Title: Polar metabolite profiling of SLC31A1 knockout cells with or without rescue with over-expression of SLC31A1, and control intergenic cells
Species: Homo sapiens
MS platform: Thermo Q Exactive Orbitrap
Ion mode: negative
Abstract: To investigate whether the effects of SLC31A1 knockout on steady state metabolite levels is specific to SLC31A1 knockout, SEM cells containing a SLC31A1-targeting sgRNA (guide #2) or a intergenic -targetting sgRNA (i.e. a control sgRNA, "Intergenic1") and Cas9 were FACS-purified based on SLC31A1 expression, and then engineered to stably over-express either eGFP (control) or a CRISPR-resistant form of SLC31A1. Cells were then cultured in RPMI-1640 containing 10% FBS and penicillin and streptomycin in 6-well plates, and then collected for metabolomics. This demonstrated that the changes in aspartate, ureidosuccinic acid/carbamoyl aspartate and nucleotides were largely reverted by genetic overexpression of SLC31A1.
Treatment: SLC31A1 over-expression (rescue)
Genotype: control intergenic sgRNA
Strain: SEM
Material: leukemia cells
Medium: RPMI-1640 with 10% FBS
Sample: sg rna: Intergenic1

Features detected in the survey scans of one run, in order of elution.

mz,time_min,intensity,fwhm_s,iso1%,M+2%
94.993,16.87,4.2e5,10,-,-
172.970,16.93,3.3e5,176,-,-
100.986,16.95,7.8e5,16,-,-
105.019,17.04,8.9e5,10,-,-
235.954,17.04,3.7e5,67,-,-
95.980,17.15,2.0e6,16,-,-
96.978,17.15,1.4e6,16,-,-
313.931,17.15,5.2e5,50,-,-
76.970,17.17,3.0e6,18,-,-
105.019,17.17,9.3e5,10,-,-
105.990,17.17,3.5e5,262,-,-
790.939,17.25,1.6e6,7,36,22
257.982,17.25,7.0e5,4,8,6
494.891,17.25,3.7e5,5,31,18
394.938,17.25,3.1e5,10,7,-
95.980,17.36,1.9e6,23,-,-
96.978,17.36,1.3e6,18,-,-
100.986,17.36,9.9e5,21,-,-
135.030,17.36,9.3e5,24,-,-
146.966,17.47,2.3e6,15,-,-
105.019,17.47,8.3e5,10,-,-
94.993,17.53,4.4e5,8,-,-
101.981,17.58,6.1e5,18,-,-
96.988,17.61,2.3e6,6,-,-
162.952,17.61,3.2e5,6,-,-
162.953,17.69,9.7e5,14,-,-
232.925,17.71,1.1e6,31,-,-
260.952,17.71,8.8e5,10,-,-
162.967,17.71,7.5e5,10,-,-
167.961,17.71,4.6e5,11,-,-
82.975,17.71,3.7e5,10,-,-
228.916,17.73,3.4e5,5,-,-
171.960,17.74,8.4e5,30,-,-
204.971,17.74,6.5e5,29,-,-
259.985,17.74,5.7e5,25,-,-
220.919,17.74,4.6e5,19,-,-
378.904,17.74,4.1e5,16,-,-
280.949,17.74,3.4e5,11,-,-
102.990,17.74,3.3e5,35,-,-
325.957,17.74,3.1e5,17,-,-
343.967,17.76,3.2e5,13,-,-
190.955,17.77,1.6e6,29,-,-
416.948,17.77,1.4e6,16,16,9
188.956,17.77,1.3e6,32,-,-
343.897,17.77,1.0e6,23,-,-
456.940,17.77,6.8e5,6,-,-
313.918,17.77,6.7e5,10,-,-
449.862,17.77,6.4e5,5,-,-
219.969,17.77,5.1e5,16,-,-
489.854,17.77,4.6e5,19,-,-
191.950,17.77,4.3e5,27,-,-
474.848,17.77,3.6e5,8,-,-
484.868,17.77,3.5e5,19,-,-
438.929,17.79,8.7e5,30,22,-
268.940,17.79,3.7e5,14,-,-
144.975,17.79,3.7e6,38,-,-
613.299,17.79,1.7e6,16,-,-
134.973,17.79,1.6e6,32,-,-
719.765,17.79,1.5e6,17,-,-
270.929,17.79,1.4e6,25,-,-
228.923,17.79,1.3e6,19,-,-
124.002,17.79,1.1e6,27,-,-
334.876,17.79,1.0e6,25,-,-
286.891,17.79,8.9e5,22,-,-
352.863,17.79,7.0e5,21,-,-
468.856,17.79,6.7e5,24,-,-
268.910,17.79,6.5e5,25,-,-
246.898,17.79,6.2e5,14,-,-
654.791,17.79,6.1e5,18,-,-
683.440,17.79,5.6e5,11,-,-
580.813,17.79,3.6e5,21,-,-
187.960,17.79,3.6e5,29,-,-
362.892,17.81,1.1e6,25,-,-
653.794,17.81,5.2e5,18,-,-
402.873,17.82,2.4e6,25,-,-
484.851,17.82,2.0e6,24,10,-
164.964,17.82,1.8e6,32,-,-
256.927,17.82,1.4e6,26,-,-
772.246,17.82,1.3e6,17,52,-
686.778,17.82,1.2e6,17,-,-
162.953,17.82,1.2e6,19,-,-
838.056,17.82,1.1e6,14,-,-
180.926,17.82,1.0e6,27,-,-
705.772,17.82,8.0e5,19,-,-
392.855,17.82,7.5e5,14,-,-
878.209,17.82,7.4e5,11,60,-
360.893,17.82,6.2e5,25,-,-
262.919,17.82,5.2e5,27,-,-
294.887,17.82,4.5e5,22,-,-
778.750,17.82,4.1e5,14,-,-
82.974,17.82,3.8e5,6,-,-
334.924,17.82,3.6e5,13,-,-
527.331,17.82,3.2e5,4,-,-
613.801,17.84,2.5e6,22,39,4
335.398,17.84,1.3e6,19,-,-
145.984,17.85,3.4e6,32,-,-
897.704,17.85,3.2e6,19,16,-
692.783,17.85,2.9e6,21,7,-
908.707,17.85,2.6e6,19,-,-
970.683,17.85,2.5e6,21,22,-
